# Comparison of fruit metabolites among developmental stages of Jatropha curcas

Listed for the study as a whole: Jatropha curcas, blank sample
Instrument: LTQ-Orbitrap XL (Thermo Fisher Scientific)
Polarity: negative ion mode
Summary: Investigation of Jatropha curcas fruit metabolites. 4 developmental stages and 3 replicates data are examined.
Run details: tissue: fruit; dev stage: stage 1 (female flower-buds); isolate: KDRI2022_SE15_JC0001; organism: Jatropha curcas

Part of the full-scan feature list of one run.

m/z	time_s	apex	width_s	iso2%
593.150	1220	3.0e5	9	-
580.029	1220	2.8e5	9	-
1047.086	1220	2.3e5	13	-
452.030	1220	1.7e5	26	-
166.998	1220	1.6e5	11	-
1147.072	1220	1.4e5	11	-
585.043	1222	1.1e6	11	-
617.114	1222	5.6e5	11	-
1125.591	1222	3.4e5	9	-
815.057	1222	3.2e5	23	-
568.070	1222	3.0e5	28	-
797.046	1222	2.2e5	16	-
570.067	1222	2.2e5	28	-
672.025	1222	1.9e5	9	-
527.179	1222	1.6e5	7	-
1135.099	1222	1.4e5	7	-
861.062	1224	5.2e5	21	11
671.276	1224	3.4e5	9	-
337.092	1224	2.9e5	9	-
576.126	1224	2.5e5	9	-
720.158	1224	2.3e5	28	-
1340.636	1224	1.8e5	9	-
981.083	1224	1.7e5	11	-
639.155	1226	1.0e6	7	-
997.078	1226	2.8e5	10	-
1106.092	1226	2.8e5	27	-
865.196	1226	2.3e5	12	-
433.207	1227	8.3e5	10	-
1087.255	1227	4.5e5	7	-
153.019	1227	3.3e5	12	-
1234.189	1227	2.1e5	5	-
1458.238	1227	1.6e5	6	-
742.285	1229	2.6e5	12	-
613.145	1229	2.3e5	12	79
601.119	1229	2.1e5	8	-
1316.333	1229	1.5e5	7	-
1000.141	1229	1.4e5	17	-
1346.301	1231	5.6e5	8	-
510.088	1231	4.2e5	13	-
1119.242	1231	3.9e5	8	-
429.153	1231	3.4e5	12	31
537.088	1231	2.6e5	13	-
393.176	1231	2.3e5	12	-
357.061	1232	4.3e5	17	-
581.114	1232	3.1e5	10	-
1447.236	1232	2.2e5	10	-
931.169	1232	2.2e5	13	29
447.107	1232	2.2e5	17	-
895.234	1232	1.4e5	10	-
327.051	1234	7.0e5	17	-
447.102	1234	3.8e5	17	-
1235.197	1234	2.3e5	17	-
447.079	1234	2.3e5	10	-
1223.189	1234	2.0e5	12	-
1460.249	1234	1.6e5	8	-
429.082	1234	1.6e5	17	-
563.049	1236	9.5e5	8	-
1127.105	1236	3.7e5	8	11
1244.302	1236	2.8e5	13	-
1177.244	1236	2.5e5	7	-
1011.148	1236	2.5e5	7	-
385.114	1236	1.9e5	15	-
729.145	1237	1.2e6	10	6
1105.090	1237	9.3e5	26	-
333.025	1237	6.0e5	10	-
775.150	1237	2.3e5	8	-
781.125	1237	2.2e5	8	-
999.138	1237	2.0e5	13	-
466.027	1237	1.9e5	14	-
577.154	1237	1.5e5	10	-
565.155	1239	4.5e5	8	-
551.038	1241	9.3e5	17	-
965.089	1241	4.2e5	12	-
925.094	1241	4.1e5	14	21
1025.234	1241	2.9e5	10	-
1133.094	1241	2.8e5	15	-
639.155	1241	2.7e5	8	-
475.033	1241	2.4e5	25	-
1145.684	1241	2.3e5	17	-
542.032	1241	1.5e5	20	-
1001.110	1242	5.8e5	10	15
207.060	1242	5.2e5	17	-
568.071	1242	4.3e5	14	57
693.296	1242	4.0e5	7	-
697.211	1242	3.8e5	12	-
926.243	1242	3.1e5	7	-
613.111	1242	2.6e5	7	-
797.103	1242	2.1e5	7	-
440.928	1242	2.0e5	14	-
703.302	1242	2.0e5	12	-
864.189	1242	1.9e5	15	-
1109.095	1242	1.7e5	19	-
1028.067	1242	1.5e5	12	-
1178.428	1242	1.4e5	14	-
1008.220	1242	1.4e5	12	-
438.931	1242	1.4e5	14	-
652.043	1242	1.4e5	9	-
1261.105	1244	6.8e5	9	19
630.048	1244	3.9e5	10	-
563.140	1244	3.0e5	10	-
287.150	1244	2.5e5	9	-
806.088	1244	2.3e5	10	-
1119.080	1244	2.2e5	10	-
704.057	1244	2.0e5	9	-
479.249	1244	2.0e5	14	-
559.035	1244	1.5e5	10	-
461.166	1246	6.5e5	9	-
801.078	1246	4.0e5	15	-
639.054	1246	1.4e5	10	-
1165.585	1248	1.3e6	7	-
307.139	1248	1.2e6	7	-
451.087	1248	1.1e6	9	-
1147.073	1248	7.0e5	10	22
1087.052	1248	5.7e5	12	24
1156.579	1248	2.5e5	7	-
600.026	1248	2.5e5	9	-
605.041	1248	2.2e5	9	-
300.192	1248	1.9e5	9	-
543.022	1248	1.9e5	22	-
456.199	1248	1.7e5	14	-
1129.061	1248	1.7e5	9	-
1147.573	1248	1.6e5	7	-
1157.081	1248	1.4e5	9	-
564.027	1248	1.4e5	10	-
1389.133	1249	5.0e5	7	-
755.239	1249	5.0e5	7	-
509.223	1249	2.4e5	15	-
748.292	1249	1.7e5	5	-
931.169	1253	9.0e5	10	23
1343.793	1253	7.5e5	8	-
1478.236	1253	5.8e5	6	-
1254.187	1253	5.2e5	10	-
1244.300	1253	2.3e5	10	-
1115.162	1253	2.0e5	8	65
952.214	1254	9.4e5	8	14
510.088	1254	5.4e5	13	-
357.061	1254	5.1e5	13	-
970.089	1254	3.2e5	13	-
895.152	1254	1.4e5	12	-
819.198	1256	6.8e5	8	-
449.098	1256	6.4e5	13	-
484.039	1256	2.3e5	6	-
537.087	1256	1.9e5	17	-
1235.199	1256	1.8e5	10	-
671.055	1256	1.7e5	17	-
1290.125	1256	1.6e5	14	-
1379.731	1256	1.4e5	8	-
1415.167	1257	8.6e5	10	55
371.098	1257	8.1e5	8	-
1379.145	1257	2.2e5	12	-
512.226	1257	1.9e5	12	-
393.176	1259	9.5e5	8	-
1397.157	1259	3.6e5	10	59
429.153	1259	3.5e5	7	-
129.056	1259	3.2e5	10	-
742.285	1259	2.1e5	10	-
613.145	1259	1.5e5	7	-
831.088	1261	1.1e6	10	12
587.139	1261	5.1e5	9	-
465.103	1261	3.1e5	10	-
479.082	1261	2.2e5	12	-
781.182	1261	2.1e5	7	-
330.137	1261	2.0e5	5	-
1182.111	1261	1.8e5	11	-
661.048	1263	1.1e6	9	-
1323.105	1263	7.0e5	11	29
652.043	1263	5.7e5	9	-
451.022	1263	3.7e5	28	-
630.048	1263	1.9e5	11	-
300.998	1263	1.5e5	48	-
1058.074	1263	1.4e5	14	-
1066.075	1264	1.1e6	14	-
1145.086	1264	6.2e5	9	-
166.998	1264	2.8e5	26	-
506.032	1264	2.5e5	28	-
1136.079	1264	2.0e5	12	-
684.051	1264	1.9e5	9	-
1244.596	1264	1.5e5	7	-
476.040	1264	1.4e5	12	-
643.038	1264	1.4e5	9	-
564.028	1264	1.4e5	15	-
593.014	1266	2.1e5	26	-
1135.073	1266	1.6e5	11	-
377.181	1266	1.6e5	11	-
785.213	1268	1.2e6	9	-
965.088	1268	1.0e6	11	-
831.218	1268	5.5e5	9	-
481.097	1268	3.5e5	9	-
433.171	1268	3.5e5	9	-
495.150	1268	2.7e5	9	-
463.217	1270	1.8e5	8	-
823.075	1271	7.3e5	10	24
1343.111	1271	3.0e5	17	-
1271.135	1271	2.9e5	7	-
577.155	1271	2.0e5	12	-
1136.207	1271	1.7e5	12	-
1361.120	1273	3.3e5	10	-
877.083	1273	2.9e5	10	-
456.014	1273	2.4e5	26	-
983.098	1273	1.7e5	10	-
